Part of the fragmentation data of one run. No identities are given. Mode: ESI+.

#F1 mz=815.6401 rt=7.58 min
109.114 [2]; 123.132 [1]; 199.193 [2]; 227.226 [17]; 228.227 [2]; 255.262 [2]; 311.328 [2]; 453.494 [3]; 454.502 [1]; 501.362 [3]; 561.383 [3]; 589.420 [10]; 590.427 [2]; 615.438 [2]; 811.680 [4]; 812.691 [3]; 813.658 [4]; 815.642 [100]

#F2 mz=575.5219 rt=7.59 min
171.159 [10]; 199.193 [89]; 200.197 [11]; 227.228 [100]; 228.231 [12]; 255.263 [10]

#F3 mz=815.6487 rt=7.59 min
121.116 [2]; 135.133 [2]; 149.151 [2]; 199.194 [2]; 227.229 [15]; 228.231 [3]; 311.333 [3]; 453.500 [2]; 454.514 [2]; 501.357 [2]; 513.529 [2]; 589.429 [11]; 590.438 [2]; 633.584 [2]; 811.681 [5]; 812.706 [3]; 813.672 [3]; 815.651 [100]

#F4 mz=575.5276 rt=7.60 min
171.160 [32]; 172.164 [2]; 199.195 [98]; 200.199 [13]; 227.230 [100]; 228.234 [17]; 255.266 [33]; 256.269 [5]

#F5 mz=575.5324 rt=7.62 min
81.082 [3]; 85.112 [2]; 95.099 [2]; 171.163 [74]; 172.165 [11]; 199.197 [100]; 200.201 [15]; 227.233 [99]; 228.237 [12]; 255.268 [94]; 256.274 [10]

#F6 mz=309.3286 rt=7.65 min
81.083 [31]; 83.099 [66]; 93.090 [25]; 95.100 [47]; 96.105 [24]; 105.087 [37]; 107.102 [28]; 109.119 [37]; 111.135 [24]; 119.105 [38]; 121.122 [52]; 133.123 [38]; 137.154 [34]; 151.134 [25]; 161.160 [28]; 197.189 [27]; 245.266 [100]; 263.281 [64]

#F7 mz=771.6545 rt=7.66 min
81.082 [2]; 117.110 [3]; 173.183 [2]; 199.201 [3]; 227.239 [13]; 228.241 [2]; 310.337 [2]; 311.348 [3]; 363.226 [2]; 457.356 [4]; 487.407 [2]; 501.399 [2]; 545.422 [20]; 546.423 [4]; 767.698 [2]; 768.710 [3]; 769.697 [2]; 771.653 [100]

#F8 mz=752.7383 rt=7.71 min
199.210 [2]; 227.246 [100]; 228.250 [15]; 255.282 [2]; 752.739 [22]

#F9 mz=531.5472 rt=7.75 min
81.088 [4]; 171.177 [68]; 172.178 [5]; 199.214 [83]; 200.218 [15]; 227.253 [100]; 228.255 [10]; 255.290 [62]; 256.291 [8]

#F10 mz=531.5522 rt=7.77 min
81.090 [7]; 95.106 [4]; 106.989 [3]; 109.126 [7]; 143.049 [5]; 171.178 [95]; 172.180 [11]; 173.172 [3]; 195.160 [3]; 199.217 [99]; 200.220 [7]; 227.255 [86]; 228.257 [14]; 255.293 [100]; 256.295 [11]; 311.383 [3]; 329.315 [3]; 529.633 [3]

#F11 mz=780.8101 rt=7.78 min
143.143 [3]; 171.181 [25]; 172.185 [2]; 199.220 [10]; 227.257 [100]; 228.261 [15]; 255.294 [8]; 283.333 [24]; 284.339 [4]; 311.371 [2]; 780.814 [41]

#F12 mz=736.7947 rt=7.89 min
143.147 [4]; 171.185 [12]; 199.226 [9]; 227.264 [100]; 228.266 [14]; 255.301 [7]; 283.340 [14]; 284.346 [2]; 311.378 [8]; 736.796 [45]

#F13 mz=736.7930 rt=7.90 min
133.123 [2]; 143.146 [5]; 144.151 [3]; 171.184 [12]; 199.225 [9]; 227.264 [100]; 228.266 [11]; 255.302 [7]; 283.342 [12]; 284.349 [3]; 311.381 [8]; 736.796 [36]

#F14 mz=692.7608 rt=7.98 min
143.147 [2]; 171.186 [12]; 199.225 [6]; 227.265 [100]; 228.269 [14]; 255.304 [5]; 283.344 [11]; 311.380 [3]; 692.763 [27]

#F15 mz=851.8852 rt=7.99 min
227.264 [99]; 228.268 [13]; 255.304 [100]; 256.307 [16]

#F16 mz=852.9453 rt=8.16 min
171.192 [51]; 172.197 [6]; 199.233 [15]; 200.237 [3]; 227.273 [100]; 228.276 [15]; 255.313 [89]; 256.317 [16]; 283.353 [10]; 284.356 [2]; 309.378 [5]; 852.949 [90]

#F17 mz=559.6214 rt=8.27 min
81.094 [2]; 171.188 [13]; 199.228 [8]; 227.267 [100]; 228.270 [13]; 255.306 [9]; 283.345 [19]; 284.352 [2]; 538.679 [3]

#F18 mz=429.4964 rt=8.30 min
137.138 [5]; 149.140 [10]; 163.158 [19]; 165.140 [73]; 166.141 [4]; 173.183 [6]; 177.177 [7]; 179.160 [5]; 191.162 [7]; 205.179 [7]; 215.205 [4]; 219.202 [10]; 289.299 [8]; 303.319 [5]; 373.415 [4]; 411.481 [4]; 427.507 [4]; 429.497 [100]

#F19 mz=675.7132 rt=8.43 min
199.220 [3]; 227.259 [100]; 228.262 [14]; 255.297 [99]; 256.300 [16]; 283.335 [3]

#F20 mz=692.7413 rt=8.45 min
199.219 [6]; 227.258 [100]; 228.261 [11]; 255.296 [93]; 256.300 [16]; 283.333 [6]; 469.436 [2]; 497.470 [2]; 692.742 [24]

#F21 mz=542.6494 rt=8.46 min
81.091 [8]; 83.107 [8]; 95.109 [3]; 97.127 [4]; 109.128 [4]; 171.181 [4]; 272.326 [10]; 288.361 [3]; 524.634 [100]; 525.639 [28]; 526.644 [5]; 542.646 [21]

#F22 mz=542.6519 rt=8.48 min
81.091 [3]; 83.107 [5]; 109.129 [3]; 272.326 [14]; 273.327 [2]; 524.636 [100]; 525.641 [26]; 526.645 [4]; 542.652 [26]

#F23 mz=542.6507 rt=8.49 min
81.090 [5]; 95.110 [7]; 111.145 [4]; 272.327 [8]; 273.327 [3]; 288.361 [2]; 312.333 [5]; 507.618 [4]; 524.635 [100]; 525.639 [27]; 526.627 [2]; 542.650 [23]

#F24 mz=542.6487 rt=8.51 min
87.066 [3]; 93.093 [2]; 95.074 [2]; 95.108 [4]; 109.130 [2]; 142.064 [2]; 254.311 [2]; 272.323 [8]; 507.616 [4]; 524.634 [100]; 525.633 [23]; 526.639 [7]; 540.588 [2]; 542.652 [30]

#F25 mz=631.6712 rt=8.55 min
199.216 [2]; 227.257 [98]; 228.261 [13]; 255.295 [100]; 256.298 [14]; 283.334 [3]

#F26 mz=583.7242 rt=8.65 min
81.097 [19]; 83.114 [15]; 95.118 [10]; 97.132 [7]; 121.142 [13]; 123.157 [9]; 135.162 [18]; 149.182 [7]; 153.178 [9]; 171.193 [8]; 199.239 [11]; 213.256 [11]; 227.276 [20]; 255.319 [15]; 263.326 [11]; 281.337 [11]; 299.358 [100]; 300.361 [22]

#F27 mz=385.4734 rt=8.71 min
79.082 [2]; 81.098 [3]; 82.101 [2]; 83.078 [3]; 95.118 [3]; 97.096 [37]; 98.105 [2]; 107.122 [4]; 109.100 [33]; 119.123 [4]; 121.104 [2]; 123.120 [4]; 135.161 [3]; 159.171 [3]; 163.163 [4]; 185.195 [2]; 383.459 [3]; 385.473 [100]

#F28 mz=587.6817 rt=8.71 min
199.235 [5]; 227.275 [100]; 228.278 [12]; 255.315 [89]; 256.319 [14]; 283.354 [6]

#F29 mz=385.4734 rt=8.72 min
79.080 [2]; 81.097 [2]; 83.077 [2]; 95.117 [2]; 97.097 [28]; 98.100 [1]; 107.121 [1]; 109.101 [26]; 109.139 [1]; 110.108 [1]; 123.121 [2]; 123.157 [1]; 133.144 [1]; 137.181 [1]; 199.211 [1]; 215.253 [1]; 367.455 [6]; 385.473 [100]

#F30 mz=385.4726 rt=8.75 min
81.098 [2]; 83.077 [2]; 95.118 [2]; 97.097 [23]; 98.101 [1]; 109.101 [26]; 109.137 [1]; 110.104 [1]; 119.126 [1]; 121.142 [1]; 123.121 [3]; 123.158 [1]; 159.168 [1]; 163.165 [1]; 217.231 [1]; 241.275 [1]; 255.296 [1]; 385.472 [100]

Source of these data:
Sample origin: Homo sapiens
MS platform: maXis
This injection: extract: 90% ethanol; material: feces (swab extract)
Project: AMG 500 09202016
Accession: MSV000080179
